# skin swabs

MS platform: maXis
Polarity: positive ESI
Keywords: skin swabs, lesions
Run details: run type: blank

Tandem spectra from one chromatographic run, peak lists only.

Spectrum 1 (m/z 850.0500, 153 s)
807.999,"100"
850.045,"49"
809.009,"18"
513.889,"14"
438.894,"12"
295.809,"11"
676.017,"10"
451.921,"10"
688.831,"10"
404.915,"9"

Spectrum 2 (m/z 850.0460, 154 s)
808.003,"100"
850.043,"28"
563.967,"11"
451.967,"10"
339.949,"9"
564.972,"8"
675.970,"7"
686.678,"7"
225.927,"7"
524.741,"7"

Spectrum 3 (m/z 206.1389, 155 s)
206.143,"100"
195.054,"13"
163.920,"12"
163.939,"12"
147.001,"11"
145.932,"11"
188.107,"9"
145.915,"8"
203.035,"7"
128.950,"5"

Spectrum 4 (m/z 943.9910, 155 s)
943.988,"100"
657.735,"13"
502.959,"12"
324.106,"10"
586.199,"9"
526.226,"9"
596.841,"9"
651.810,"9"
855.218,"8"
829.215,"7"

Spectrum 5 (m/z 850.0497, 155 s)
808.003,"100"
808.999,"13"
676.979,"12"
808.119,"11"
610.322,"11"
808.089,"11"
226.103,"8"
675.996,"8"
741.648,"8"
348.019,"7"

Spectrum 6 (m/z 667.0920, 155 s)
622.031,"100"
477.984,"14"
476.000,"12"
539.989,"11"
227.923,"11"
623.034,"9"
358.798,"7"
442.822,"7"
334.924,"6"
487.077,"6"

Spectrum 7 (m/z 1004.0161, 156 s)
943.993,"100"
407.934,"16"
945.018,"15"
503.899,"11"
559.031,"11"
572.051,"11"
945.980,"11"
945.427,"10"
921.979,"10"
325.266,"10"

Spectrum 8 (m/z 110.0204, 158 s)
110.018,"100"
90.011,"30"
89.937,"28"
99.013,"12"
96.034,"9"
101.074,"8"

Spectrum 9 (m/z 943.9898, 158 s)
943.991,"100"
519.254,"11"
213.139,"10"
728.462,"9"
654.462,"8"
844.058,"8"
755.605,"6"
696.825,"5"
703.721,"4"
813.815,"4"

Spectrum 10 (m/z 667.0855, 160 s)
622.024,"100"
623.040,"15"
475.996,"12"
226.098,"10"
333.954,"8"
393.983,"8"
477.002,"7"
250.951,"7"
349.981,"6"
439.278,"6"

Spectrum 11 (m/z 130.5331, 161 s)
85.065,"100"
112.080,"75"
90.053,"72"
113.058,"39"

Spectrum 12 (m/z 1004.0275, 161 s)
943.995,"100"
212.146,"20"
84.085,"18"
754.899,"15"
945.019,"13"
661.933,"12"
850.168,"11"
823.763,"10"
208.098,"9"
525.974,"9"

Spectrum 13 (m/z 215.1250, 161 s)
215.123,"100"
107.011,"24"
126.989,"23"
131.024,"18"
158.058,"3"

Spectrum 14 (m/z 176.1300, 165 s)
176.131,"100"
133.932,"33"
114.961,"28"
158.967,"27"
132.996,"18"
172.040,"13"
172.906,"9"
174.227,"6"

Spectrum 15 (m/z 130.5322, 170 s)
113.063,"100"
113.966,"71"
88.965,"57"
122.965,"34"

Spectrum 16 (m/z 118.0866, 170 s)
118.087,"100"
98.512,"35"

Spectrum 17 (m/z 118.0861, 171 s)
118.087,"100"

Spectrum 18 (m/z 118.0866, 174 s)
118.087,"100"
97.513,"5"

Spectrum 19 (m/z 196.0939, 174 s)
133.091,"100"
154.084,"91"
165.054,"85"
189.081,"30"

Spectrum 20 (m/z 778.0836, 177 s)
693.993,"100"
588.656,"28"
313.222,"23"
167.083,"20"
157.084,"20"
735.559,"20"
778.093,"20"
222.072,"19"
561.961,"19"
296.038,"18"

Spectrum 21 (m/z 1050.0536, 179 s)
129.054,"100"
642.838,"19"
489.821,"15"
554.645,"14"
656.949,"13"
901.834,"13"
130.962,"12"
943.987,"11"
586.738,"11"
731.185,"11"

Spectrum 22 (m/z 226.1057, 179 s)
226.103,"100"
145.924,"34"
145.951,"24"
139.960,"23"
186.958,"20"
157.959,"18"
121.967,"10"
84.080,"8"

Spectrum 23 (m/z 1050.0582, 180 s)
129.053,"100"
618.600,"20"
872.616,"19"
986.763,"18"
768.049,"17"
686.848,"15"
547.175,"14"
948.753,"14"
645.682,"13"
125.030,"12"

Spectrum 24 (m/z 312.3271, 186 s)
159.119,"100"
297.241,"91"
218.029,"79"
173.102,"78"
126.064,"74"
230.083,"71"
99.116,"63"
255.057,"61"
297.050,"60"
269.211,"50"

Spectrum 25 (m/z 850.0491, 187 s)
807.997,"100"
809.002,"29"
451.892,"9"
320.936,"8"
565.095,"8"
359.965,"7"
675.994,"7"
221.945,"7"
655.974,"7"
451.955,"7"

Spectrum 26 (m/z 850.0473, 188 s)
807.998,"100"
850.047,"33"
675.980,"11"
427.998,"11"
461.984,"10"
359.951,"10"
445.834,"9"
551.896,"9"
175.983,"8"
676.998,"8"

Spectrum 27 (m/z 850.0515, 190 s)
808.001,"100"
850.056,"52"
563.958,"13"
364.970,"13"
208.090,"11"
808.146,"11"
780.902,"10"
583.980,"10"
808.969,"10"
175.034,"10"

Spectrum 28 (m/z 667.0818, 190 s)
622.031,"100"
623.030,"40"
476.000,"15"
392.004,"10"
539.999,"9"
165.942,"9"
393.995,"8"
477.982,"8"
358.939,"8"
626.586,"7"

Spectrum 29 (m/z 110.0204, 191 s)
110.022,"100"
87.005,"18"
77.998,"10"

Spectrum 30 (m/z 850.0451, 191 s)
808.002,"100"
850.051,"44"
809.008,"15"
461.012,"9"
676.012,"9"
228.118,"9"
248.916,"9"
635.970,"8"
639.694,"8"
809.142,"7"
